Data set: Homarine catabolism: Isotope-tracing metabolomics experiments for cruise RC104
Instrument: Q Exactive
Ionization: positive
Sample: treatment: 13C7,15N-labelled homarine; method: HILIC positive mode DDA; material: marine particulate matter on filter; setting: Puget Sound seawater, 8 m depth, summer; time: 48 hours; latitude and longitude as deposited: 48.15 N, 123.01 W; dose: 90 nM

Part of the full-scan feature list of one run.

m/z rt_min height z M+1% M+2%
154.061 8.70 1.2e4 - - -
185.092 8.70 1.0e4 - - -
90.055 8.70 1.0e4 - - -
117.102 8.70 7.8e3 - - -
128.071 8.72 7.0e4 - - -
181.121 8.72 3.3e4 - - -
144.078 8.72 3.2e4 - - -
269.010 8.72 2.3e4 - - -
314.998 8.72 1.7e4 - - -
158.081 8.72 1.4e4 - - -
245.968 8.72 1.4e4 - - -
179.104 8.72 1.3e4 - - -
240.022 8.72 1.2e4 - - -
176.105 8.72 1.2e4 - - -
190.012 8.72 1.0e4 - - -
199.144 8.72 9.5e3 - - -
88.040 8.72 9.3e3 - - -
191.103 8.72 8.7e3 - - -
192.175 8.72 8.3e3 - - -
82.014 8.74 7.5e4 - - -
239.021 8.74 2.7e4 - - -
180.124 8.74 2.0e4 - - -
206.139 8.74 1.8e4 - - -
144.138 8.74 1.2e4 - - -
213.094 8.74 1.1e4 - - -
140.054 8.76 2.1e4 - - -
84.081 8.76 1.5e4 - - -
121.040 8.76 1.3e4 - - -
164.117 8.76 1.1e4 - - -
170.117 8.79 4.6e4 - - -
174.039 8.79 4.4e4 - - -
155.060 8.79 3.4e4 - - -
135.030 8.79 2.8e4 - - -
155.054 8.79 1.8e4 - - -
139.073 8.79 1.6e4 - - -
163.098 8.79 1.5e4 - - -
145.086 8.79 1.4e4 - - -
185.920 8.79 1.4e4 - - -
146.129 8.79 1.3e4 - - -
82.066 8.79 1.1e4 - - -
226.021 8.79 9.5e3 - - -
221.084 8.81 5.9e4 - - -
102.092 8.81 4.7e4 - - -
165.064 8.81 3.2e4 - - -
84.058 8.81 2.9e4 - - -
180.111 8.81 1.9e4 - - -
375.879 8.81 1.1e4 - - -
99.092 8.81 1.0e4 - - -
198.017 8.81 9.5e3 - - -
124.897 8.83 2.2e4 - - -
224.948 8.83 2.1e4 - - -
257.149 8.83 2.1e4 - - -
265.138 8.83 2.0e4 - - -
153.041 8.83 1.8e4 - - -
110.035 8.83 1.7e4 - - -
159.065 8.83 1.6e4 - - -
168.065 8.83 1.3e4 - - -
256.079 8.83 1.3e4 - - -
156.057 8.83 1.3e4 - - -
198.112 8.83 1.3e4 - - -
193.134 8.83 9.6e3 - - -
157.061 8.83 9.4e3 - - -
105.074 8.85 4.8e4 - - -
425.013 8.85 2.4e4 - - -
226.946 8.85 1.9e4 - - -
290.860 8.85 1.8e4 - - -
289.176 8.85 9.7e3 - - -
423.015 8.88 2.7e4 - - -
126.895 8.88 2.5e4 - - -
215.088 8.88 1.2e4 - - -
248.160 8.88 1.1e4 - - -
93.022 8.88 1.0e4 - - -
213.123 8.88 8.8e3 - - -
165.924 8.88 8.6e3 - - -
161.096 8.90 2.3e4 - - -
340.123 8.90 2.2e4 - - -
262.145 8.90 2.1e4 - - -
197.128 8.90 1.3e4 - - -
242.163 8.90 1.2e4 - - -
423.790 8.90 1.2e4 - - -
183.062 8.90 1.0e4 - - -
182.117 8.90 9.5e3 - - -
244.263 8.90 9.2e3 - - -
204.123 8.90 8.7e3 - - -
294.202 8.93 1.8e4 - - -
248.990 8.93 1.5e4 - - -
241.166 8.93 1.0e4 - - -
243.207 8.93 9.5e3 - - -
170.129 8.93 7.9e3 - - -
330.926 8.93 7.9e3 - - -
240.162 8.95 3.3e4 - - -
239.159 8.95 3.1e4 - - -
202.931 8.95 1.4e4 - - -
88.113 8.95 1.1e4 - - -
297.886 8.95 1.0e4 - - -
187.955 8.95 8.9e3 - - -
358.201 8.95 8.3e3 - - -
608.701 8.95 8.1e3 - - -
179.085 8.95 7.7e3 - - -
397.757 8.96 5.3e4 - - -
241.159 8.96 2.7e4 - - -
188.951 8.96 1.1e4 - - -
140.997 8.96 1.0e4 - - -
240.156 8.96 9.9e3 - - -
317.830 8.96 9.6e3 - - -
510.789 8.96 8.4e3 - - -
188.092 8.96 8.4e3 - - -
127.050 8.96 8.1e3 - - -
240.882 8.96 7.7e3 - - -
122.031 8.99 2.5e4 - - -
173.092 8.99 2.4e4 - - -
401.752 8.99 1.3e4 - - -
133.097 8.99 1.0e4 - - -
256.165 8.99 9.8e3 - - -
109.102 8.99 8.3e3 - - -
228.981 9.01 3.6e4 - - -
339.832 9.01 2.5e4 - - -
607.741 9.01 2.4e4 - - -
242.880 9.01 1.6e4 - - -
179.054 9.01 1.4e4 - - -
508.791 9.01 1.2e4 - - -
298.806 9.01 1.1e4 - - -
314.886 9.01 1.1e4 - - -
317.843 9.01 9.4e3 - - -
190.089 9.01 8.8e3 - - -
164.092 9.01 7.7e3 - - -
129.102 9.03 5.7e4 - - -
165.058 9.03 4.8e4 - - -
399.754 9.03 4.1e4 - - -
226.983 9.03 4.1e4 - - -
395.759 9.03 4.0e4 - - -
281.908 9.03 3.9e4 - - -
243.958 9.03 3.7e4 - - -
116.985 9.03 3.4e4 - - -
443.738 9.03 1.9e4 - - -
299.884 9.03 1.7e4 - - -
438.783 9.03 1.7e4 - - -
171.076 9.03 1.7e4 - - -
436.785 9.03 1.5e4 - - -
343.828 9.03 1.3e4 - - -
244.878 9.03 1.2e4 - - -
601.748 9.03 1.1e4 - - -
151.035 9.03 1.1e4 - - -
315.845 9.03 9.3e3 - - -
583.574 9.03 8.3e3 - - -
241.960 9.06 4.0e4 - - -
114.987 9.06 3.3e4 - - -
310.890 9.06 2.8e4 - - -
605.744 9.06 2.7e4 - - -
506.793 9.06 1.5e4 - - -
337.834 9.06 1.2e4 - - -
355.368 9.06 9.9e3 - - -
308.892 9.06 8.8e3 - - -
610.698 9.06 8.5e3 - - -
404.710 9.06 7.8e3 - - -
186.954 9.08 6.4e4 - - -
184.956 9.08 6.0e4 - - -
145.072 9.08 4.8e4 - - -
341.830 9.08 3.0e4 - - -
207.170 9.08 3.0e4 - - -
84.058 9.08 2.8e4 - - -
145.078 9.08 2.7e4 - - -
231.170 9.08 2.2e4 - - -
425.788 9.08 1.8e4 - - -
172.037 9.08 1.5e4 - - -
393.761 9.08 1.1e4 - - -
300.804 9.08 1.1e4 - - -
140.011 9.08 1.0e4 - - -
112.100 9.08 1.0e4 - - -
137.107 9.08 7.7e3 - - -
155.010 9.10 5.2e4 - - -
130.050 9.10 3.9e4 - - -
204.964 9.10 2.7e4 - - -
603.746 9.10 2.4e4 - - -
312.888 9.10 2.3e4 - - -
440.781 9.10 1.4e4 - - -
260.890 9.10 1.2e4 - - -
609.739 9.10 9.0e3 - - -
259.033 9.10 7.8e3 - - -
222.133 9.12 1.9e4 - - -
238.093 9.12 1.1e4 - - -
168.102 9.12 1.1e4 - - -
441.741 9.12 9.5e3 - - -
188.164 9.14 3.2e4 - - -
427.786 9.14 1.3e4 - - -
215.088 9.14 1.3e4 - - -
581.576 9.14 8.7e3 - - -
198.079 9.17 1.2e4 - - -
240.882 9.17 8.5e3 - - -
202.966 9.19 2.6e4 - - -
82.014 9.21 7.7e4 - - -
130.086 9.21 7.5e4 - - -
228.134 9.21 5.9e4 1 13 -
188.128 9.21 1.3e4 - - -
119.083 9.21 1.2e4 - - -
185.957 9.21 1.0e4 - - -
402.712 9.21 9.2e3 - - -
149.971 9.24 1.1e4 - - -
263.006 9.24 1.0e4 - - -
184.044 9.26 2.9e4 - - -
186.042 9.26 2.8e4 - - -
246.992 9.26 1.4e4 - - -
169.061 9.26 9.3e3 - - -
130.134 9.26 9.3e3 - - -
261.008 9.26 9.0e3 - - -
84.058 9.28 2.0e4 - - -
445.736 9.28 1.3e4 - - -
140.997 9.28 9.1e3 - - -
311.938 9.28 8.5e3 - - -
95.086 9.28 8.3e3 - - -
198.124 9.30 2.1e4 - - -
161.096 9.30 2.0e4 - - -
289.176 9.30 1.2e4 - - -
104.107 9.30 1.0e4 - - -
330.926 9.30 8.7e3 - - -
147.084 9.32 1.1e4 - - -
118.035 9.35 1.1e4 - - -
140.038 9.35 1.0e4 - - -
168.060 9.35 1.0e4 - - -
288.862 9.37 2.7e4 - - -
156.079 9.37 2.6e4 - - -
285.971 9.37 2.3e4 - - -
442.192 9.37 1.4e4 - - -
346.786 9.37 1.2e4 - - -
147.973 9.37 9.7e3 - - -
226.107 9.37 9.1e3 - - -
167.047 9.39 4.8e4 - - -
167.049 9.39 2.0e4 - - -
224.095 9.39 1.4e4 - - -
115.060 9.39 1.3e4 - - -
110.084 9.39 1.3e4 - - -
227.018 9.39 8.7e3 - - -
184.057 9.39 8.5e3 - - -
216.096 9.42 1.9e4 - - -
109.076 9.42 1.8e4 - - -
286.864 9.42 1.5e4 - - -
272.143 9.42 1.4e4 - - -
91.042 9.42 1.4e4 - - -
236.074 9.42 1.3e4 - - -
132.066 9.42 1.3e4 - - -
349.884 9.42 1.2e4 - - -
196.064 9.42 1.1e4 - - -
180.073 9.42 9.2e3 - - -
469.724 9.42 8.8e3 - - -
101.079 9.42 8.3e3 - - -
142.054 9.44 3.8e4 - - -
95.050 9.44 3.0e4 - - -
215.089 9.44 1.8e4 - - -
347.886 9.44 1.6e4 - - -
182.077 9.44 1.4e4 - - -
101.026 9.44 9.6e3 - - -
300.937 9.44 8.7e3 - - -
157.170 9.44 8.1e3 - - -
141.000 9.46 7.7e4 - - -
121.040 9.46 2.2e4 - - -
172.152 9.46 1.1e4 - - -
352.847 9.46 9.9e3 - - -
414.196 9.46 8.2e3 - - -
206.102 9.46 8.0e3 - - -
197.040 9.48 4.8e4 - - -
199.038 9.48 4.6e4 - - -
242.946 9.48 1.4e4 - - -
332.924 9.48 1.4e4 - - -
261.143 9.48 1.1e4 - - -
127.087 9.48 1.1e4 - - -
286.936 9.48 1.0e4 - - -
319.115 9.48 9.9e3 - - -
427.011 9.48 9.2e3 - - -
336.326 9.48 8.1e3 - - -
192.123 9.50 2.1e4 - - -
200.933 9.50 1.5e4 - - -
144.138 9.50 1.4e4 - - -
187.126 9.50 1.2e4 - - -
241.019 9.50 1.1e4 - - -
168.044 9.53 5.6e4 - - -
160.133 9.53 4.9e4 - - -
246.097 9.53 3.2e4 - - -
176.128 9.53 2.6e4 - - -
158.986 9.53 1.6e4 - - -
314.001 9.53 1.4e4 - - -
98.060 9.53 1.3e4 - - -
421.017 9.53 1.1e4 - - -
191.103 9.53 9.3e3 - - -
114.105 9.53 9.0e3 - - -
520.355 9.53 8.1e3 - - -
260.922 9.53 7.9e3 - - -
318.112 9.55 4.9e4 - - -
196.097 9.55 4.2e4 - - -
183.028 9.55 3.7e4 - - -
423.015 9.55 3.3e4 - - -
73.532 9.55 2.8e4 - - -
95.050 9.55 2.5e4 - - -
244.944 9.55 1.9e4 - - -
244.118 9.55 1.8e4 - - -
220.093 9.55 1.7e4 - - -
131.082 9.55 1.4e4 - - -
245.095 9.55 1.3e4 - - -
467.726 9.55 1.2e4 - - -
102.022 9.55 1.2e4 - - -
182.118 9.55 1.2e4 - - -
213.094 9.55 1.2e4 - - -
234.133 9.55 1.1e4 - - -
159.030 9.55 1.1e4 - - -
302.934 9.55 1.1e4 - - -
437.996 9.55 9.5e3 - - -
245.149 9.55 9.1e3 - - -
138.969 9.55 8.2e3 - - -
102.536 9.55 8.1e3 - - -
100.025 9.57 7.1e4 - - -
194.118 9.57 6.9e4 - - -
122.085 9.57 3.2e4 - - -
239.021 9.57 2.7e4 - - -
83.015 9.57 2.0e4 - - -
283.973 9.57 1.7e4 - - -
258.993 9.57 1.5e4 - - -
172.097 9.57 1.3e4 - - -
288.203 9.57 1.1e4 - - -
324.217 9.57 1.1e4 - - -
140.004 9.57 1.0e4 - - -
186.185 9.57 1.0e4 - - -
260.197 9.57 9.7e3 - - -
185.920 9.57 8.9e3 - - -
201.039 9.57 7.9e3 - - -
284.099 9.59 5.7e4 1 15 -
117.068 9.59 4.6e4 - - -
425.013 9.59 2.5e4 - - -
84.058 9.59 2.3e4 - - -
260.990 9.59 1.6e4 - - -
164.092 9.59 1.4e4 - - -
344.788 9.59 9.8e3 - - -
113.071 9.59 9.6e3 - - -
288.934 9.59 8.6e3 - - -
304.248 9.59 8.6e3 - - -
226.021 9.59 8.1e3 - - -
121.088 9.62 2.3e4 - - -
120.066 9.62 9.7e3 - - -
153.051 9.62 8.1e3 - - -
156.102 9.64 3.0e4 - - -
126.041 9.64 2.7e4 - - -
155.982 9.64 1.6e4 - - -
143.011 9.64 1.6e4 - - -
112.062 9.64 1.2e4 - - -
143.030 9.64 1.2e4 - - -
117.077 9.64 1.2e4 - - -
320.109 9.64 9.1e3 - - -
396.970 9.64 9.1e3 - - -
188.951 9.64 8.5e3 - - -
198.089 9.67 6.6e4 - - -
146.092 9.67 4.4e4 - - -
186.112 9.67 1.7e4 - - -
140.067 9.67 1.1e4 - - -
112.100 9.67 8.1e3 - - -
172.052 9.67 8.0e3 - - -
252.144 9.69 3.0e4 - - -
384.358 9.69 1.0e4 - - -
141.139 9.69 9.6e3 - - -
206.085 9.71 8.4e3 - - -
167.068 9.73 3.1e4 - - -
184.133 9.73 2.6e4 - - -
153.090 9.73 1.6e4 - - -
240.023 9.73 1.4e4 - - -
353.807 9.73 1.2e4 - - -
117.114 9.73 1.1e4 - - -
107.061 9.73 1.1e4 - - -
195.121 9.73 9.1e3 - - -
110.072 9.76 1.5e4 - - -
89.080 9.76 1.4e4 - - -
303.936 9.76 1.1e4 - - -
158.081 9.76 9.5e3 - - -
244.094 9.76 8.5e3 - - -
143.068 9.78 2.2e4 - - -
84.012 9.78 2.0e4 - - -
270.148 9.78 1.2e4 - - -
213.094 9.78 8.2e3 - - -
297.881 9.78 7.8e3 - - -
303.155 9.80 3.6e4 1 17 -
242.914 9.80 1.2e4 - - -
295.883 9.80 1.2e4 - - -
172.133 9.83 2.7e4 - - -
182.094 9.83 2.6e4 - - -
198.997 9.83 2.5e4 - - -
144.078 9.83 1.4e4 - - -
138.027 9.83 1.3e4 - - -
244.912 9.83 1.3e4 - - -
196.933 9.83 1.2e4 - - -
351.809 9.83 1.0e4 - - -
226.180 9.83 9.1e3 - - -
214.974 9.83 8.7e3 - - -
200.928 9.83 7.9e3 - - -
257.989 9.85 1.4e4 - - -
307.859 9.85 1.2e4 - - -
309.857 9.85 1.0e4 - - -
172.037 9.87 4.5e4 - - -
800.966 9.87 1.5e4 - - -
176.992 9.87 7.7e3 - - -
259.033 9.89 1.8e4 - - -
138.973 9.89 1.1e4 - - -
144.065 9.89 1.0e4 - - -
253.931 9.89 8.7e3 - - -
239.957 9.92 5.1e4 - - -
